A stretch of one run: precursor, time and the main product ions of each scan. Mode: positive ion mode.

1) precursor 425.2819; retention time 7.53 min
MZ,Abund
425.2875,10000
105.0693,1135
246.9936,446
219.0080,439
251.1464,413
155.0748,376
106.0631,360
138.0943,320
300.1638,313
247.0271,304
126.9964,287
301.1344,284
166.9908,277
255.0039,274
169.1107,271
254.1440,264
383.1899,257
225.1231,251

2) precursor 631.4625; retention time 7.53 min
MZ,Abund
327.2326,10000
345.2542,2878
328.2347,1864
363.2602,507
295.0693,497
629.4989,447
146.1022,407
324.0902,403

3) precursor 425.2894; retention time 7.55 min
MZ,Abund
425.2886,10000
105.0658,1606
382.3167,1344
382.2937,990
423.2927,984
105.0436,741
383.2928,688
147.0702,662
282.1152,649
251.1475,616
294.0585,590
397.2242,577
235.0630,557
161.0516,511
144.9386,472
301.1584,453
137.0617,439
344.1849,406

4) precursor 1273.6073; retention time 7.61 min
MZ,Abund
637.2955,10000
638.2976,3557
581.2324,2256
639.3116,1025
582.2501,806
659.2945,455

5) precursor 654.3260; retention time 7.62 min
MZ,Abund
581.2371,10000
637.3049,2505
525.1802,1899
582.2571,1899
638.3414,1641
393.0750,1278
582.1901,1226
337.0139,1071
504.3350,1010
260.1630,1002
480.0605,967
638.2905,855
637.4324,786
308.2203,743
501.2220,717
561.3373,699
227.2171,691
324.1584,682

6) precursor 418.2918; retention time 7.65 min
MZ,Abund
418.2970,10000
306.1674,5000
286.0338,2108
253.1567,1868
167.9963,1675
121.0626,1445
283.1460,1313
372.2457,1277
105.0748,1252
106.0803,1229
127.0751,1157
197.1364,1157
316.0841,1000
279.1771,988
105.0604,976
250.1247,964
260.0316,964
305.1742,880

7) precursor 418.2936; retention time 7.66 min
MZ,Abund
260.0203,10000
306.1748,6275
286.0123,5954
119.0507,5364
364.0950,5319
306.1451,5183
311.2955,4726
291.0921,4681
239.1321,4455
342.1026,4137
362.2370,4001
197.0934,3592
137.1111,3499
121.0972,3454
132.0699,3454
140.0674,3454
292.9736,3409
378.0099,3409

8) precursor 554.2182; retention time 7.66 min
MZ,Abund
191.1426,10000
192.1545,2981
239.1399,2053
191.2147,1731
175.1042,1464
410.1410,1410
225.1390,1370
227.1779,1370
177.1022,1343
253.0781,1343
195.1055,1262
289.0586,1235
405.0793,1235
103.0539,1181
186.1060,1181
249.1238,1168
379.0292,1154
552.3441,1141

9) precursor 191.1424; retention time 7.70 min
MZ,Abund
175.1104,10000
147.0809,9255
161.0860,8921
119.0599,3870
163.1082,3366
107.0490,3064
147.1763,3030
150.0882,2962
120.0514,2894
131.0505,2727
129.0664,2660
148.0827,2660
131.0797,2626
146.0688,2592
119.0956,2490
123.0825,2458
130.0770,2390
132.0339,2390

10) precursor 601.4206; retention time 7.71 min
MZ,Abund
447.3001,10000
239.0871,9307
175.1247,8433
313.1956,7227
389.2500,6387
331.2111,5034
599.3792,5034
563.3923,4636
522.3998,4417
543.3773,4233
118.0863,4087
186.1315,3940
472.2507,3870
505.3250,3540
252.1655,3357
117.0864,3320
445.2924,3320
506.3224,3320

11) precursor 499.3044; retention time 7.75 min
MZ,Abund
499.3039,10000
335.2137,1392
374.2895,321
176.1557,293
215.0981,293
107.0836,284
202.9712,284
206.1118,281
218.1524,278
263.9991,257
223.1039,251
208.0615,235
300.1936,229
167.0759,226
177.1563,226
184.8847,226
336.2183,226
197.0832,220

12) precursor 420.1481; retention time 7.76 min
MZ,Abund
105.0679,10000
167.9944,3647
316.0900,3247
253.1438,2913
260.0074,2769
105.0464,2288
343.1881,2177
179.0727,1664
162.1376,1632
333.1508,1569
172.0364,1504
181.0214,1472
237.1493,1456
236.0531,1392
162.0741,1328
219.1904,1328
366.2162,1328
167.1082,1281

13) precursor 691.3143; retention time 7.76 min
MZ,Abund
691.3148,10000
549.4907,721
184.0819,685
309.2763,578
666.4735,572
455.9788,530
334.1895,512
619.3368,507
525.3129,495
135.0882,477
206.1049,477
213.0231,471
176.0206,447
214.1788,435
217.1029,429
353.1867,429
518.1260,429
535.3284,423

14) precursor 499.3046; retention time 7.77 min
MZ,Abund
167.9910,10000
335.2224,9160
95.0597,7935
414.2068,7162
129.0735,6839
181.0951,6259
134.0165,5806
106.0739,5550
161.1054,5483
159.1107,5357
279.0124,5097
181.1294,4710
255.0641,4517
335.2598,4259
237.0323,4194
419.1884,4194
177.0352,4001
233.2269,3936

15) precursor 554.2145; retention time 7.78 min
MZ,Abund
239.1479,10000
161.0985,3018
240.1487,2354
355.0753,1226
225.0452,1190
554.2109,1136
299.0643,1097
223.0699,1082
498.1711,938
189.1298,908
105.0667,865
133.0655,830
267.0059,811
281.0505,811
316.0726,756
162.1019,624
285.0287,551
151.0831,531

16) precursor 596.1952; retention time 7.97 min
MZ,Abund
596.2001,10000
191.1447,8354
540.1359,2467
446.0861,2053
177.0950,1255
383.2232,1196
175.1129,928
135.0821,776
448.0978,723
166.9889,687
281.1554,622
167.9964,606
226.0002,544
541.1143,534
192.1490,521
190.1306,505
447.0497,505
253.1765,466

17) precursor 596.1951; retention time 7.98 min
MZ,Abund
191.1420,10000
446.1137,3711
540.1484,2455
383.2256,2448
175.1034,1907
540.0975,1796
383.1916,1547
148.0901,1461
447.1078,1212
311.2999,1106
163.1011,1088
448.0933,963
541.1067,944
182.0224,877
192.1491,820
215.1419,808
313.1356,795
177.0789,764

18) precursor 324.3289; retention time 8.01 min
MZ,Abund
242.2459,10000
199.9656,6240
165.9734,1975
243.2561,1499
166.9922,929
233.0711,876
279.1407,866
223.2079,834
102.0896,792
130.1306,760
167.0344,676
126.9674,655

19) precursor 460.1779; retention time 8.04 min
MZ,Abund
237.1281,10000
356.1034,3457
239.1431,2690
238.1283,2220
238.1543,1750
222.1018,1544
293.1879,1530
293.2092,1530
271.1088,1382
103.0561,1353
216.0718,1353
293.1636,1353
105.0565,1338
324.2090,1250
209.1429,1221
357.1417,1191
197.1029,1118
294.2010,1118

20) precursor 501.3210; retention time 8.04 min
MZ,Abund
501.3189,10000
289.2162,715
275.1494,568
200.9577,547
219.0717,526
185.1288,515
177.0680,458
255.1149,458
290.1791,442
187.1121,416
246.1146,416
417.2918,410
191.1456,400
203.1016,400
179.0531,395
188.1159,384
248.0894,384
446.1864,379

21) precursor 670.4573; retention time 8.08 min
MZ,Abund
670.4669,10000
215.1090,1254
668.4010,1235
447.2568,1091
623.0436,1082
311.1652,1037
214.1187,1010
502.3123,992
117.0913,965
622.0605,956
353.1430,947
563.3830,947
575.5234,920
622.0167,901
488.3255,875
292.2363,856
576.4926,839
568.4623,812

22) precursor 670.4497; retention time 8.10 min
MZ,Abund
670.4484,10000
622.0422,2134
311.1441,1993
623.0319,1317
575.5027,1238
667.3789,1001
575.4696,992
124.0883,957
217.0852,895
351.2032,887
244.1766,825
197.1034,799
313.1902,790
564.3835,790
630.1708,755
263.2031,746
123.1174,729
535.3732,720

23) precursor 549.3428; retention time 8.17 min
MZ,Abund
437.2211,10000
185.0712,6543
183.0659,6517
489.3413,6229
491.3372,4678
491.3598,4297
167.0815,4201
139.0801,4034
185.0984,3916
165.0577,3748
376.1600,3367
201.0826,3199
379.1948,3199
240.2407,3032
181.0729,2960
438.1323,2720
163.1099,2626
227.0880,2579

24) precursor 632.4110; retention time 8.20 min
MZ,Abund
632.4045,10000
293.1846,2490
308.1497,2366
262.1589,1846
572.3958,1827
460.2673,1741
211.1031,1528
293.1405,1414
266.1115,1384
630.4385,1317
164.0724,1202
249.1187,1096
175.0787,1068
266.1452,1029
211.0809,1000
207.1079,991
520.3126,981
208.0961,971

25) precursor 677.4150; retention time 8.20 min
MZ,Abund
505.3004,10000
247.1304,8957
265.1658,8429
617.4164,8225
445.2820,6896
211.0972,5767
675.0827,5566
617.3337,5445
565.2707,5204
232.0928,4637
136.0639,4396
229.1317,4113
311.3204,3992
548.7193,3954
616.3549,3833
557.2594,3791
591.2881,3791
230.1537,3550

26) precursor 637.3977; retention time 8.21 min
MZ,Abund
211.1011,10000
193.0913,1837
271.1082,1377
305.1594,1214
578.3715,1174
635.7097,1174
633.4788,1133
577.4309,1112
253.0189,1092
153.1098,1071
322.1569,1051
121.1458,1021
151.0706,1021
109.0874,1010
209.0822,980
223.1600,980
165.0920,949
155.1174,928

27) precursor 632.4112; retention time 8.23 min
MZ,Abund
572.3986,10000
290.1305,8393
573.4197,5048
460.2441,4764
121.0942,4668
527.3728,4668
216.1189,4624
225.1450,4624
461.2470,4624
465.2888,4624
181.9771,4528
518.3745,4104
507.6176,3916
462.2615,3868
217.1555,3820
291.1472,3820
216.1541,3728
569.4907,3728

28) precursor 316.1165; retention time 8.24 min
MZ,Abund
260.0588,10000
316.1142,6978
154.0177,3652
262.0469,3149
261.0629,2939
141.0251,2213
197.0773,2119
123.0815,1838
105.0741,1686
232.0620,1604
261.1042,1417
127.9954,1405
163.1108,1241
126.0299,1159
126.0154,1147
148.1084,1147
135.0766,1124
126.9928,1077

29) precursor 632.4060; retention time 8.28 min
MZ,Abund
293.1651,10000
248.1260,7065
632.4103,7041
266.1447,2727
357.0680,2416
251.1061,2065
301.0518,1792
461.2768,1727
283.0496,1624
572.4067,1455
153.0473,1428
169.0513,1364
282.0516,1364
546.3631,1364
477.3138,1338
238.1074,1324
521.2715,1324
286.0041,1299

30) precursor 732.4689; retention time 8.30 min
MZ,Abund
732.4653,10000
306.1747,2593
184.0751,2440
672.4582,2335
673.4682,1222
590.5456,960
307.1791,899
673.4238,724
589.5652,694
620.3176,663
348.1939,629
260.1459,598
324.1773,598
417.2278,572
260.1686,559
729.4594,550
673.5450,546
612.4611,541

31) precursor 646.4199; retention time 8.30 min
MZ,Abund
586.3981,10000
534.3055,9527
280.1562,7075
474.2820,6089
234.1447,5306
644.4053,4933
262.1396,4694
234.1692,4404
587.4321,3113
235.1586,2653
207.1375,2602
223.0964,2517
322.1591,2432
281.1639,2398
587.3726,2382
362.1392,2363
535.2993,2245
438.1757,2177

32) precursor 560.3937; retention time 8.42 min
MZ,Abund
560.3972,10000
500.3788,3794
236.1334,2659
388.2486,2180
448.2747,2155
254.1407,1385
501.3878,1135
173.1320,900
305.1739,798
190.1210,720
216.1025,687
449.2696,685
558.3834,674
498.3581,504
386.2281,465
303.1579,457
255.1426,446
252.1196,439

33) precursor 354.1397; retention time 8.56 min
MZ,Abund
199.9622,10000
270.2723,9863
271.2779,3123
166.9803,2544
165.9746,2177
352.3654,2155
270.2322,1757
200.9752,1547
352.4071,1322
201.9594,840
272.2744,740
201.9860,711
102.0800,693
130.1209,641
95.0920,586
273.3294,420
270.1488,413
113.0944,409

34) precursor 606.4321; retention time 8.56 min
MZ,Abund
295.2092,10000
276.1660,2827
336.1845,2316
322.1740,2184
606.4381,2040
434.2901,1694
235.1374,1678
217.1423,1420
217.1123,1388
258.1479,1142
258.1819,1081
277.1767,1074
189.1364,985
356.1511,780
281.1682,755
443.3125,735
230.1271,646
123.0882,595

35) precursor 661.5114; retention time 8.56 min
MZ,Abund
115.0881,10000
661.5062,4900
659.4941,3997
116.0643,2368
331.2768,2333
135.1205,1958
385.2941,1887
349.2693,1864
386.2745,1688
368.2780,1617
173.0885,1278
386.3177,1266
274.1398,1219
367.3114,1184
247.1606,1149
349.3029,1114
252.2564,1078
502.4929,1078

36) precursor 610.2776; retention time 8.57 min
MZ,Abund
295.2028,10000
296.2086,1996
610.2863,1818
217.1568,935
443.3037,903
276.1536,893
607.4515,775
356.1059,751
236.1370,748
189.1238,739
435.3012,587
316.0819,582
281.1573,532
259.1605,504
277.1640,495

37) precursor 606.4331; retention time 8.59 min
MZ,Abund
276.1593,10000
322.1609,8472
434.2935,6943
336.1804,6709
258.1516,6377
235.1351,4839
295.2045,3762
189.1274,3711
217.1187,3262
606.4334,2869
435.2961,2341
304.1562,2076
364.1776,2076
337.1811,1841
277.1661,1831
190.1157,1772
259.1505,1519
258.1064,1205

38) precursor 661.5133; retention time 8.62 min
MZ,Abund
659.4518,10000
661.5232,3455
115.0856,3318
599.4317,3115
385.3092,2090
131.0824,1672
386.3119,1392
547.3366,1378
465.3278,1300
600.4236,1228
367.2941,1215
577.4434,1169
368.2701,1097
349.2781,908
418.2727,901
659.3708,901
334.0998,882
387.2635,856

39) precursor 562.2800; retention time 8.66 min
MZ,Abund
247.2054,10000
562.2720,1581
248.2087,1396
356.1129,914
233.1534,508
189.1279,482
395.2916,451
506.2140,409

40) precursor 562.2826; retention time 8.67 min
MZ,Abund
247.2048,10000
248.2061,1541
562.2815,1168
356.1100,1129
233.1515,728
189.1258,723
395.2936,679

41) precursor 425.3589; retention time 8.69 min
MZ,Abund
425.3589,10000
168.9967,1359
95.0864,1099
172.2029,1099
133.0454,1008
173.1143,963
386.1725,929
318.7912,917
394.2824,906
181.0769,736
205.1596,736
202.1163,714
203.1136,646
319.2883,634
258.2224,612
259.1983,612
167.9914,589
264.0875,555

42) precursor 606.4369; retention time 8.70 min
MZ,Abund
322.1604,10000
276.1569,5918
304.1534,2954
323.1635,2377
434.2747,2219
305.1613,1317
434.3087,1036
192.0670,989
280.1470,840
546.4008,837
235.1393,806
189.1258,782
262.1398,782
258.1544,762
263.1435,745
435.2956,628
416.2727,599
245.1306,593

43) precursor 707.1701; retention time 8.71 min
MZ,Abund
707.1648,10000
184.0710,6455
224.0598,1359
300.0514,1281
361.0059,1185
564.5082,1107
356.0724,923
481.2152,915
705.4745,906
357.0813,880
151.1436,854
185.0969,854
267.0033,836
660.4346,836
149.0620,828
563.4965,819
285.0082,801
327.2813,793

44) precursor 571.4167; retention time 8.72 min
MZ,Abund
213.0737,10000
167.0707,1777
185.0840,1533
195.0632,1445
167.0484,1426
193.0486,1332
123.0835,1030
211.0639,986
149.0495,930
214.0746,911
271.1732,779
196.0585,754
253.0453,666
155.0473,660
229.0666,628
194.0521,622
139.0795,597
207.0709,597

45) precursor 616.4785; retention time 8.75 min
MZ,Abund
177.0910,10000
329.9642,6108
337.2341,5429
393.9775,5340
193.1192,5113
145.1093,4752
173.1268,4752
292.9252,4706
540.0009,4526
503.1902,4345
193.0541,3846
346.1606,3846
345.2297,3712
613.4863,3712
178.0977,3528
446.0697,3485
604.4149,3439
151.0371,3394

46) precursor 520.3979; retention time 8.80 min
MZ,Abund
250.1453,10000
278.1374,2617
520.4018,2603
191.1055,2578
251.1484,2070
296.1462,1575
190.1225,1361
408.2839,1333
232.1304,1179
149.0944,1065
192.1150,709
279.1464,608
181.1227,527
173.0973,504
209.1168,489
163.0736,474
233.1346,413
297.1417,411

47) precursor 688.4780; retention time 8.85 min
MZ,Abund
688.4816,10000
628.4673,2465
308.1531,1824
516.3320,1465
686.4659,1448
629.4637,1191
576.3524,889
262.1404,721
251.0941,670
234.1539,640
244.1385,586
530.5388,578
290.1371,494
433.2794,492
208.2025,481
516.3740,446
309.1493,427
404.1989,416

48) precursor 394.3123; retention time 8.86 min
MZ,Abund
137.0398,10000
392.3828,6582
104.0649,1406
199.9610,1310
128.1037,1171
149.1562,1118
138.0543,1097
153.0376,969
167.9777,895
99.1174,884
153.1308,873
212.1936,862
240.0735,862
109.0087,841
205.2055,841
178.8844,788
310.3249,778
149.0202,767

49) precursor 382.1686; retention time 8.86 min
MZ,Abund
199.9655,10000
165.9799,1936
166.9842,1572
201.9632,1104
200.9657,962

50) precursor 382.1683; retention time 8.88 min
MZ,Abund
199.9671,10000
165.9785,2944
166.9872,2144
200.9667,744
201.9544,659
167.9979,534

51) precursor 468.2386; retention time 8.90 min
MZ,Abund
189.1266,10000
412.1723,5186
175.1117,1237
190.1378,1193
161.1371,1104
161.1003,1069
413.1740,1069
358.1181,892
302.0451,857
95.0868,804
411.3387,751
422.3634,707
356.1114,698
232.1983,689
223.1375,680
303.1690,680
149.0919,654
245.1932,654

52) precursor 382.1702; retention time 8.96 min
MZ,Abund
199.9636,10000
165.9772,2974
166.9843,2170
201.9601,1145
200.9668,898

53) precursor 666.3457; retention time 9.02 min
MZ,Abund
351.2643,10000
352.2764,3286
622.0134,2700
337.2210,2097
309.1325,1558
263.1288,1449
495.2604,1206
425.2079,1107
295.2039,1089
153.0967,1008
611.2903,954
610.2663,900
247.1993,891
173.1210,864
234.1442,864
367.3281,846
106.0776,837
238.1313,828

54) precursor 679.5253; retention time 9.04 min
MZ,Abund
391.2586,10000
279.1418,2686
392.2598,2030
521.3812,1956
437.3279,1678
283.2964,1476
409.2885,1365
353.2128,1236
567.4050,1199
522.3909,1162
271.2422,1098
97.1027,1088
191.1532,1024
407.2405,1005
521.3273,969
233.1344,941
350.2027,932
508.3550,922

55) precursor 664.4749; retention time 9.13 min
MZ,Abund
664.4700,10000
552.3564,3792
553.3529,2698
278.1386,2637
440.2127,2209
159.1164,1682
492.3255,1643
257.2160,1488
115.0831,1379
260.1186,1333
397.2206,1232
334.1935,1124
441.2341,1008
147.1127,984
181.1056,922
258.2373,907
622.4517,837
604.4344,829

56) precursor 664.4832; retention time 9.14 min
MZ,Abund
664.4788,10000
552.3608,7485
553.3552,3735
303.2335,3550
440.2310,2795
257.2230,2666
278.1357,2363
662.4911,1897
625.4418,1681
334.2025,1594
492.3406,1307
622.0217,1265
510.3333,1135
364.2969,1113
260.1268,1042
304.2314,1042
242.1203,1035
493.3425,1035

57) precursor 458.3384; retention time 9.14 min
MZ,Abund
220.1132,10000
221.1231,1433
202.0395,1418
221.1083,1281
197.1827,909
375.2513,868
456.4140,620
137.0091,592
319.7243,454

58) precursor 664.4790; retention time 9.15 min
MZ,Abund
552.3633,10000
662.4832,6005
492.3300,5979
380.1957,5333
257.2357,5143
440.2436,4976
396.2458,4905
553.3688,4759
278.1451,4688
303.2360,4569
324.1504,4138
260.1280,4114
353.1065,4019
622.0255,3852
234.1537,3757
295.2011,3709
105.0712,3563
662.3453,3563

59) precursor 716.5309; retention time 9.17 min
MZ,Abund
575.4943,10000
576.4943,3738
282.2898,2327
109.0961,1738
338.2960,1660
575.5748,1608
433.3044,1555
105.0751,1425
133.0973,1412
577.5135,1399
634.9100,1333
283.2920,1281
424.2769,1242
295.0646,1202
187.0493,1190
257.2238,1190
294.1624,1190
173.0825,1151

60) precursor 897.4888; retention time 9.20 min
MZ,Abund
563.2245,10000
564.2386,5884
619.2937,5884
676.3413,3054
675.3279,2917
620.2863,2262
205.1240,1814
107.0534,1750
675.3749,1655
217.1075,1511
416.1790,1415
415.1685,1407
814.5311,1318
415.1966,1199
564.3013,1015
677.3451,999
177.0019,983
894.5447,975

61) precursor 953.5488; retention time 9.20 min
MZ,Abund
563.2277,10000
619.2943,6616
731.4170,3899
564.2289,3303
675.3533,3027
471.2229,2637
676.3497,2145
676.3916,2018
163.1141,1973
620.2817,1960
677.3484,1915
205.1197,1835
732.4492,1754
675.4124,1675
733.4620,1331
563.3156,1158
711.2731,1158
575.5031,1135

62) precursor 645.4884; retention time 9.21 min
MZ,Abund
177.0896,10000
337.2408,2522
265.1791,2433
193.1230,2300
309.2069,1836
178.0950,959
378.2348,729
469.3503,709
194.1240,609
397.2923,604
339.2394,442
360.1766,422
266.1751,420
425.3310,415
221.1125,412

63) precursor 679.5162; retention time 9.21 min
MZ,Abund
391.2616,10000
335.1999,7827
279.1429,7480
595.4707,3840
353.2079,3455
465.3458,3313
177.0878,3069
437.3390,2886
297.1413,2825
191.1440,2664
279.1043,2642
465.3095,2357
336.2041,2236
363.2748,2236
679.5259,2195
304.1566,2114
483.3337,2114
494.4194,1971

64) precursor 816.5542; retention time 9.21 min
MZ,Abund
816.5633,10000
814.5591,3003
756.5307,1821
704.4382,1116
283.1224,1001
603.5206,986
362.1287,943
814.9440,943
251.0868,878
334.1628,871
814.9897,857
815.0256,814
305.1993,778
759.5278,720
149.1340,698
392.3075,698
645.4200,698
293.1692,691

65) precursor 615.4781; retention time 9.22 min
MZ,Abund
177.0889,10000
193.1206,4084
337.2332,1918
309.2038,1359
469.3542,1027
241.0723,981
195.0651,921
197.0851,598
169.0503,595
151.0749,521
178.0937,487
223.0631,483
169.0832,420

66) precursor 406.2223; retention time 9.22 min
MZ,Abund
167.9935,10000
406.2219,4695
168.9928,1218
166.9877,643
169.9917,599
349.2448,498
326.3401,405

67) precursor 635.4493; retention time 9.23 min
MZ,Abund
635.4490,10000
633.4356,4360
501.2603,3760
523.3447,2671
524.3371,1658
521.2928,1188
502.2729,972
173.1299,757
391.2747,692
138.1564,679
277.2122,652
409.1678,548
524.1736,542
160.0703,529
633.7229,522
137.1269,516
276.2610,509
578.4212,490

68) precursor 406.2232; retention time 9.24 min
MZ,Abund
167.9940,10000
406.2205,5225
166.9842,1011
168.9953,740
169.9868,597
205.1126,407

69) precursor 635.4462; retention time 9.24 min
MZ,Abund
635.4527,10000
501.2616,6821
633.4250,3403
523.3264,1655
633.3763,1171
502.2642,950
521.3055,772
524.3191,737
502.2054,586
522.3205,568
523.1863,493
265.0789,479
398.0923,448
173.1370,408
579.3953,404
410.1799,368
254.1441,359
367.2354,355

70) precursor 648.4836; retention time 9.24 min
MZ,Abund
190.1219,10000
286.1491,8574
378.2314,5762
304.1552,3894
177.0886,3777
406.2264,3657
360.2236,2301
322.1630,2173
332.2262,2163
646.2573,1967
189.1092,1583
287.1422,1564
407.2400,1525
226.1354,1426
245.1179,1426
379.2346,1307
318.0017,1259
337.2357,1141

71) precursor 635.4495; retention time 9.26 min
MZ,Abund
635.4458,10000
633.4300,5225
521.2913,2164
501.2564,1830
523.3253,1791
522.3160,687
173.1356,637
173.1233,604
411.1877,604
351.2318,555
95.1089,533
393.1337,522
404.0840,505
161.0999,489
524.3260,483
208.1159,450
286.0877,450
448.3147,445

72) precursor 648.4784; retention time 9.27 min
MZ,Abund
378.2406,10000
286.1412,8516
406.2258,6543
379.2354,6245
304.1652,5083
434.2898,4932
648.4725,4851
190.1185,4377
350.1711,3486
322.1670,2878
490.3669,2798
262.1071,2554
276.1700,2433
323.1633,2095
245.1221,2081
226.1197,1986
246.1254,1906
287.1456,1892

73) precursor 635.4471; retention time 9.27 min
MZ,Abund
635.4476,10000
633.4319,7080
521.3151,2795
522.3048,2336
409.1912,1560
523.3403,1296
501.2787,1103
173.1360,984
469.2074,693
159.1140,666
461.1291,666
364.2752,652
501.9509,652
346.2431,645
185.1380,631
223.0930,624
445.0615,617
391.2278,603

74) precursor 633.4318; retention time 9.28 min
MZ,Abund
633.4406,10000
521.3169,3186
522.3279,1199
409.1856,1195
523.3336,859
173.1288,726
391.1764,531
501.2614,504
151.0781,476
577.3732,476
503.3363,426
521.1907,418
504.3020,410
447.1899,391
162.1738,383
190.0970,383
375.2423,363
403.2641,359

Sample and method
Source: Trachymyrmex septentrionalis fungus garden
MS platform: maXis
Study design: Fungus garden extracts from Trachymyrmex septentrionalis ant colonies were profiled by LC-MS/MS to test an ion identity networking workflow. The design is observational across colonies, with methanol blanks and a standard mix.
This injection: latitude and longitude as deposited: 33.08 N, 81.77 W; extract: dichloromethane-methanol 2:1; method: reverse phase C18, ESI positive, maXis Q-TOF; material: fungus garden
Project: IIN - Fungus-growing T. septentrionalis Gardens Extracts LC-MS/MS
